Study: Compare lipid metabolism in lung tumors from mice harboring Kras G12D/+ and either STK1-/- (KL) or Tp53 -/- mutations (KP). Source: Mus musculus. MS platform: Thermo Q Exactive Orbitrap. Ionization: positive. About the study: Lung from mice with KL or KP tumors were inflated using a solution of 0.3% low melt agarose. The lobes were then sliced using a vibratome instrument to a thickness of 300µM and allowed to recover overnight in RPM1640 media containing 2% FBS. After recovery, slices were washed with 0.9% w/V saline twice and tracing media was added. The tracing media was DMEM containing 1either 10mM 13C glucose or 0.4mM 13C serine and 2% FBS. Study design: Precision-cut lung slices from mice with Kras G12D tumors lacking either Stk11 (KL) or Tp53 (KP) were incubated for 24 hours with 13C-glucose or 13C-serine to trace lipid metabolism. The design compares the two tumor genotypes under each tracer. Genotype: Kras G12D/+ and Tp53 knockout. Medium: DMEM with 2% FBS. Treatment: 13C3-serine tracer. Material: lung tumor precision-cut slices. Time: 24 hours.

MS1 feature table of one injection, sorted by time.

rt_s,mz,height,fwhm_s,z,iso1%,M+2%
835,800.699,1.3e6,6,-,-,-
835,893.868,1.2e6,23,1,56,-
835,952.775,1.1e6,12,-,-,-
835,579.517,9.0e5,13,-,-,-
835,935.857,6.3e5,13,-,-,-
836,728.634,2.7e6,17,-,-,-
836,812.793,1.6e6,14,-,-,-
836,830.853,7.4e5,12,-,-,-
836,758.606,3.0e6,8,1,50,-
836,834.790,1.7e6,24,-,-,-
836,622.549,1.4e6,4,-,-,-
836,816.806,1.3e6,13,-,-,-
837,643.527,5.2e6,8,-,-,-
837,884.837,2.6e6,20,-,-,-
837,844.725,2.3e6,7,1,44,-
837,805.770,2.3e6,12,-,-,-
837,803.762,2.1e6,12,-,-,-
837,810.786,2.1e6,14,-,-,-
837,819.816,2.1e6,13,1,69,97
837,942.695,1.9e6,7,1,64,-
837,818.813,1.5e6,14,-,-,-
837,827.843,1.0e6,18,-,-,-
837,740.640,9.3e5,17,-,-,-
837,871.690,9.1e5,6,-,-,-
837,978.849,7.5e5,17,-,-,-
837,561.524,4.8e6,6,1,45,-
837,807.776,2.8e6,14,1,76,-
837,811.790,2.7e6,13,-,-,-
837,813.795,2.2e6,14,1,50,-
837,817.809,1.8e6,14,-,-,-
837,810.638,1.6e6,6,1,56,-
837,830.663,1.6e6,8,1,55,-
837,826.839,9.7e5,7,-,-,-
837,831.856,8.3e5,15,1,74,-
837,869.853,6.9e5,13,-,-,-
838,928.833,6.1e6,19,-,-,-
838,960.895,3.7e6,31,1,76,-
838,930.839,2.1e6,20,-,-,-
838,829.849,7.9e5,15,-,-,-
838,936.795,7.9e5,18,-,-,-
838,1005.868,6.6e5,39,-,-,-
838,579.535,5.8e6,6,1,36,12
838,802.759,2.0e6,13,-,-,-
838,806.773,1.9e6,14,-,-,-
838,959.864,7.1e5,17,-,-,-
839,617.606,4.2e6,13,1,22,-
839,670.611,1.7e6,6,1,67,27
839,804.766,1.6e6,13,-,-,-
839,883.773,1.1e6,11,-,-,-
839,824.834,1.0e6,13,-,-,-
839,891.859,1.0e6,21,1,62,-
839,776.653,2.3e6,9,1,60,-
839,962.902,1.1e6,23,-,-,-
839,877.650,9.3e5,4,-,-,-
840,815.802,2.2e6,13,-,-,-
840,912.830,7.4e5,22,-,-,-
840,895.874,7.0e5,25,-,-,-
840,692.655,6.8e6,6,1,46,15
840,886.860,1.7e6,13,1,58,30
840,800.654,1.4e6,9,1,62,-
840,853.715,1.2e6,8,1,81,-
840,885.839,1.2e6,18,-,-,-
840,851.656,8.5e5,6,-,-,-
840,934.825,7.6e5,13,-,-,-
840,1625.392,7.6e5,4,-,-,-
841,970.786,5.5e6,21,-,-,-
841,852.683,1.7e6,12,1,65,-
841,721.590,1.6e6,15,1,54,-
841,671.561,1.5e6,5,-,-,-
841,876.646,1.3e6,5,-,-,-
841,693.543,8.1e5,6,-,-,-
841,584.561,6.6e5,11,-,-,-
841,526.482,6.3e5,17,-,-,-
841,760.622,1.4e6,8,1,64,-
841,699.608,9.0e5,8,-,-,-
841,890.858,6.6e5,23,-,-,-
842,632.634,6.5e6,6,1,56,23
842,909.809,1.6e6,16,-,-,-
842,1646.371,9.9e5,4,1,111,90
842,632.561,9.3e5,8,-,-,-
842,611.540,8.6e5,7,-,-,-
843,919.698,3.8e6,7,1,40,-
843,971.789,3.6e6,17,-,-,-
843,850.653,1.7e6,5,-,-,-
843,651.533,1.6e6,6,-,-,-
843,647.561,1.6e6,8,-,-,-
843,917.836,1.1e6,15,-,-,-
843,715.607,1.1e6,10,-,-,-
843,650.646,3.6e6,4,1,55,26
843,860.695,2.6e6,6,-,-,-
843,669.543,1.3e6,6,1,44,-
843,935.829,1.0e6,14,-,-,-
843,889.853,9.8e5,19,-,-,-
843,855.744,7.6e5,4,-,-,-
843,916.739,7.1e5,6,1,54,-
843,691.603,7.0e5,12,-,-,-
843,784.585,6.9e5,6,-,-,-
844,918.695,6.7e6,7,-,-,-
844,718.641,4.9e6,16,1,26,-
844,660.629,3.9e6,7,1,41,-
844,642.618,3.1e6,7,1,50,-
844,610.613,2.4e6,6,1,57,-
844,591.535,2.2e6,6,1,43,-
844,929.809,2.1e6,26,1,41,-
844,636.558,2.1e6,4,1,41,-
844,908.806,2.0e6,23,-,-,-
844,714.603,1.9e6,10,-,-,-
844,614.576,1.7e6,6,1,64,-
844,666.595,1.6e6,5,-,-,-
844,662.646,1.1e6,7,1,58,-
844,852.647,7.7e5,8,-,-,-
844,630.597,7.6e5,4,-,-,-
845,813.685,6.3e6,21,-,-,-
845,802.669,2.5e6,9,1,52,20
845,626.572,1.9e6,8,1,35,-
845,861.700,1.4e6,5,1,62,-
845,658.649,1.3e6,5,1,60,-
845,784.623,1.1e6,8,-,-,-
845,676.660,1.0e6,5,-,-,-
845,595.560,9.1e5,5,-,-,-
845,652.536,8.7e5,6,-,-,-
845,965.811,8.2e5,27,-,-,-
845,856.679,8.1e5,5,1,56,-
845,677.664,7.7e5,4,-,-,-
845,933.823,6.7e5,18,-,-,-
845,738.604,9.4e5,5,-,-,-
845,687.576,6.5e5,7,-,-,-
846,820.701,6.0e6,6,1,59,25
846,640.624,1.0e6,7,1,50,-
846,684.650,3.4e6,7,-,-,-
846,828.744,1.0e6,14,1,51,-
846,623.580,8.6e5,7,-,-,-
846,587.540,7.7e5,8,-,-,-
847,799.669,1.5e6,7,1,65,-
847,655.643,1.2e6,6,-,-,-
847,829.717,1.5e6,6,1,64,45
847,568.566,1.0e6,6,1,50,-
848,853.655,2.6e6,8,1,59,28
848,685.653,1.6e6,14,-,-,-
848,826.668,8.8e5,10,1,57,-
848,1067.644,8.4e5,9,-,-,-
848,838.632,6.4e5,10,-,-,-
848,894.694,4.5e6,11,1,60,23
848,654.639,2.8e6,7,-,-,-
848,1014.755,8.8e5,13,-,-,-
849,820.718,1.3e6,5,-,-,-
850,890.723,2.9e6,25,-,-,-
850,1656.410,2.0e6,5,1,135,82
850,865.705,1.4e6,7,-,-,-
850,636.628,9.4e5,6,-,-,-
851,940.739,2.0e6,22,-,-,-
851,1068.648,7.3e5,8,-,-,-
851,955.807,7.6e5,21,-,-,-
852,644.595,4.2e6,6,1,39,9
852,586.592,1.3e6,6,1,58,-
852,879.671,9.4e5,5,1,76,-
852,681.660,9.2e5,5,-,-,-
852,933.761,7.3e5,16,-,-,-
852,942.747,6.7e5,12,-,-,-
852,669.543,6.3e5,6,-,-,-
853,891.727,1.9e6,26,-,-,-
853,649.593,1.8e6,5,-,-,-
853,647.561,1.7e6,6,-,-,-
854,538.527,2.5e6,6,-,-,-
854,932.757,1.8e6,19,-,-,-
854,947.729,1.7e6,23,1,41,-
854,1292.217,1.5e6,5,1,84,41
854,967.818,1.0e6,18,-,-,-
855,556.538,2.3e6,5,1,13,-
855,636.656,2.2e6,6,-,-,-
855,677.655,1.8e6,6,1,62,-
855,906.260,1.8e6,6,1,80,-
855,941.743,1.5e6,12,-,-,-
855,1315.204,1.3e6,16,-,-,-
855,1270.236,1.2e6,6,1,113,63
855,654.666,2.7e6,10,-,-,-
855,829.687,8.1e5,13,-,-,-
855,650.595,8.1e5,11,-,-,-
856,1325.278,1.3e6,5,1,96,45
856,856.678,6.8e5,7,-,-,-
856,553.519,1.7e6,6,1,41,-
856,1317.211,6.6e5,14,-,-,-
856,1526.352,6.2e5,8,-,-,-
857,612.608,5.0e6,6,1,45,15
857,818.664,4.9e6,9,1,53,16
857,622.578,4.0e6,6,1,43,8
857,946.726,3.3e6,23,-,-,-
857,570.546,2.2e6,6,1,39,-
857,1303.296,1.7e6,6,1,78,34
857,828.684,1.4e6,13,-,-,-
857,1553.381,1.0e6,7,1,118,81
857,1558.400,8.2e5,5,-,-,-
857,707.677,3.7e6,12,1,55,-
857,687.588,2.0e6,6,-,-,-
857,1577.371,1.2e6,7,-,-,-
857,600.608,8.4e5,7,1,35,-
858,1579.378,2.2e6,8,1,43,-
858,810.639,8.0e5,7,-,-,-
858,752.559,6.9e5,21,-,-,-
858,1557.395,1.4e6,6,-,-,-
